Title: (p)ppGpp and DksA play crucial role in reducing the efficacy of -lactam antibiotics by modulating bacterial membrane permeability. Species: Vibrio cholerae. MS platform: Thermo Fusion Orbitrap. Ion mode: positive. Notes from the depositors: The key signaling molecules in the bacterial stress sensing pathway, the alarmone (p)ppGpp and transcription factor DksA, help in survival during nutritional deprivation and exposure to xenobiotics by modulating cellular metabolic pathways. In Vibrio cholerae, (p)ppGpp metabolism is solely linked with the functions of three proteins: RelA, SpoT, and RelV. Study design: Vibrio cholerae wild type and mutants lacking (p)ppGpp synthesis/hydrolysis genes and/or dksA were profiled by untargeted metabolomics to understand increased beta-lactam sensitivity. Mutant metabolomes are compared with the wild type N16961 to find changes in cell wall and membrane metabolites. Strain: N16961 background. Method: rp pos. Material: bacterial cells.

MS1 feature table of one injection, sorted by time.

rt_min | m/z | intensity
5.12 | 131.9615 | 5.1e3
5.15 | 270.2509 | 5.4e3
5.15 | 173.0785 | 4.9e3
5.18 | 741.2916 | 2.3e4
5.18 | 129.0544 | 7.5e3
5.18 | 370.1223 | 6.2e3
5.18 | 138.0549 | 6.0e3
5.18 | 199.0945 | 5.6e3
5.18 | 141.0547 | 4.8e3
5.18 | 111.0554 | 4.3e3
5.18 | 93.0128 | 4.0e3
5.21 | 162.9914 | 4.7e4
5.21 | 115.0383 | 6.7e3
5.21 | 173.0807 | 6.3e3
5.21 | 520.1395 | 5.9e3
5.21 | 479.1433 | 5.7e3
5.21 | 357.0670 | 4.0e3
5.24 | 315.1552 | 9.9e3
5.24 | 139.0503 | 6.0e3
5.24 | 112.0758 | 4.9e3
5.27 | 376.6161 | 2.6e4
5.27 | 752.2251 | 2.4e4
5.27 | 433.2294 | 2.3e4
5.27 | 384.5986 | 1.3e4
5.27 | 137.0596 | 6.5e3
5.27 | 251.2007 | 5.9e3
5.27 | 136.0758 | 5.0e3
5.27 | 175.1482 | 4.7e3
5.27 | 333.2215 | 4.7e3
5.30 | 519.1390 | 1.5e4
5.30 | 468.1020 | 9.0e3
5.30 | 345.0429 | 8.8e3
5.30 | 131.0704 | 8.7e3
5.30 | 129.0545 | 8.3e3
5.30 | 340.0876 | 6.9e3
5.30 | 392.2878 | 5.5e3
5.30 | 243.2319 | 4.7e3
5.33 | 169.0472 | 3.9e4
5.33 | 457.6786 | 2.0e4
5.33 | 313.2141 | 5.0e3
5.36 | 269.6292 | 1.4e4
5.36 | 183.1014 | 1.2e4
5.36 | 153.0523 | 1.1e4
5.36 | 375.1877 | 9.5e3
5.36 | 370.1359 | 6.3e3
5.36 | 161.0961 | 6.1e3
5.36 | 134.9587 | 5.8e3
5.36 | 203.1067 | 5.3e3
5.39 | 149.9974 | 1.3e4
5.39 | 176.0740 | 1.2e4
5.39 | 217.1071 | 9.0e3
5.39 | 172.1413 | 6.5e3
5.39 | 152.0165 | 6.0e3
5.39 | 255.1956 | 4.7e3
5.39 | 277.2487 | 4.2e3
5.42 | 148.9758 | 3.5e4
5.42 | 198.9849 | 3.2e4
5.42 | 167.1067 | 1.9e4
5.42 | 205.0859 | 1.6e4
5.42 | 181.0835 | 9.3e3
5.42 | 238.0789 | 8.1e3
5.42 | 235.1905 | 5.6e3
5.42 | 137.0296 | 5.5e3
5.42 | 115.0375 | 5.4e3
5.42 | 215.2006 | 5.0e3
5.42 | 167.0679 | 4.8e3
5.45 | 141.0910 | 1.7e4
5.45 | 259.2268 | 7.6e3
5.45 | 608.6693 | 7.1e3
5.45 | 208.1777 | 6.1e3
5.45 | 241.9540 | 6.1e3
5.45 | 299.1264 | 6.1e3
5.45 | 172.9772 | 5.8e3
5.45 | 117.1023 | 5.4e3
5.45 | 140.9525 | 5.2e3
5.45 | 207.2107 | 4.8e3
5.45 | 428.3818 | 4.7e3
5.45 | 191.1794 | 4.2e3
5.48 | 203.0162 | 9.8e3
5.48 | 110.1046 | 5.9e3
5.48 | 164.1363 | 4.9e3
5.51 | 294.1448 | 1.9e4
5.51 | 173.0288 | 1.2e4
5.51 | 155.0703 | 7.2e3
5.51 | 218.1832 | 5.2e3
5.54 | 239.1489 | 3.2e4
5.54 | 261.1309 | 2.9e4
5.54 | 750.2093 | 2.0e4
5.54 | 517.2618 | 9.5e3
5.54 | 145.0860 | 4.5e3
5.57 | 461.2243 | 2.6e4
5.57 | 159.0652 | 7.7e3
5.60 | 525.2600 | 4.0e4
5.60 | 318.1661 | 1.9e4
5.60 | 165.0910 | 1.8e4
5.60 | 348.1766 | 1.7e4
5.60 | 93.0700 | 7.7e3
5.60 | 229.2163 | 5.6e3
5.60 | 469.0990 | 5.1e3
5.60 | 224.0669 | 4.9e3
5.60 | 133.9595 | 4.6e3
5.63 | 820.8490 | 4.8e4
5.63 | 221.1900 | 1.4e4
5.63 | 136.1050 | 6.2e3
5.66 | 231.0434 | 3.8e4
5.66 | 253.0254 | 1.2e4
5.66 | 229.1799 | 7.2e3
5.66 | 278.0749 | 6.6e3
5.66 | 390.1116 | 5.7e3
5.66 | 128.1152 | 5.2e3
5.69 | 148.9757 | 3.1e4
5.69 | 332.1816 | 1.5e4
5.69 | 256.0929 | 1.3e4
5.69 | 149.0809 | 6.9e3
5.69 | 222.1489 | 6.2e3
5.69 | 81.0530 | 5.7e3
5.69 | 197.1172 | 4.1e3
5.72 | 383.1943 | 4.6e4
5.72 | 396.5441 | 4.3e4
5.72 | 295.1289 | 2.5e4
5.72 | 196.0040 | 2.5e4
5.72 | 171.0628 | 1.8e4
5.72 | 357.0671 | 5.4e3
5.75 | 702.2480 | 3.0e4
5.75 | 175.9853 | 5.6e3
5.78 | 362.1923 | 1.7e4
5.78 | 131.9615 | 5.9e3
5.78 | 165.1638 | 4.3e3
5.78 | 86.1047 | 4.2e3
5.78 | 306.2430 | 3.8e3
5.81 | 165.0908 | 1.8e4
5.81 | 280.9936 | 8.8e3
5.84 | 417.2345 | 2.2e4
5.84 | 328.7026 | 1.2e4
5.84 | 229.0683 | 8.2e3
5.84 | 152.9692 | 6.4e3
5.84 | 168.9804 | 5.4e3
5.84 | 343.1983 | 5.4e3
5.84 | 267.1957 | 4.7e3
5.84 | 179.1045 | 4.3e3
5.84 | 428.3819 | 3.9e3
5.87 | 300.1918 | 4.0e4
5.87 | 343.7079 | 3.5e4
5.87 | 314.2075 | 3.3e4
5.87 | 72.0446 | 1.2e4
5.87 | 159.1016 | 8.3e3
5.87 | 211.2057 | 5.9e3
5.87 | 105.0398 | 5.2e3
5.87 | 257.2112 | 4.4e3
5.87 | 237.1853 | 4.1e3
5.90 | 474.2560 | 2.2e4
5.90 | 286.1762 | 8.9e3
5.90 | 113.0190 | 6.0e3
5.90 | 273.2062 | 5.2e3
5.90 | 193.1223 | 4.6e3
5.90 | 464.1306 | 4.2e3
5.92 | 148.9758 | 3.4e4
5.92 | 243.2319 | 6.1e3
5.92 | 158.0812 | 5.9e3
5.92 | 211.1329 | 5.0e3
5.95 | 130.1591 | 1.5e4
5.95 | 161.0961 | 6.0e3
5.98 | 173.0791 | 6.3e3
5.98 | 137.0596 | 6.2e3
5.98 | 226.1591 | 5.4e3
5.98 | 136.0758 | 5.3e3
5.98 | 594.1581 | 5.0e3
5.98 | 169.0472 | 4.7e3
6.01 | 79.0544 | 7.9e3
6.01 | 160.0969 | 7.0e3
6.01 | 194.1469 | 4.7e3
6.01 | 137.0767 | 4.4e3
6.04 | 138.0550 | 1.6e4
6.04 | 129.0546 | 8.6e3
6.07 | 300.2003 | 1.7e4
6.07 | 520.1392 | 6.3e3
6.07 | 251.2006 | 6.0e3
6.07 | 203.1068 | 5.6e3
6.07 | 173.9849 | 4.8e3
6.10 | 305.1572 | 3.2e4
6.10 | 283.1752 | 2.9e4
6.10 | 388.8358 | 1.9e4
6.10 | 448.5764 | 9.4e3
6.10 | 241.2049 | 9.3e3
6.10 | 171.0652 | 4.9e3
6.10 | 252.1887 | 4.6e3
6.10 | 393.2977 | 4.6e3
6.13 | 121.0077 | 3.7e4
6.13 | 255.1721 | 1.0e4
6.13 | 173.1536 | 5.5e3
6.13 | 279.2724 | 4.4e3
6.16 | 261.1446 | 1.4e4
6.16 | 299.1264 | 7.6e3
6.16 | 392.2878 | 4.5e3
6.16 | 142.9488 | 4.2e3
6.19 | 157.0859 | 1.2e4
6.19 | 255.1956 | 5.4e3
6.19 | 112.0758 | 5.0e3
6.22 | 148.9758 | 3.1e4
6.22 | 359.2290 | 3.0e4
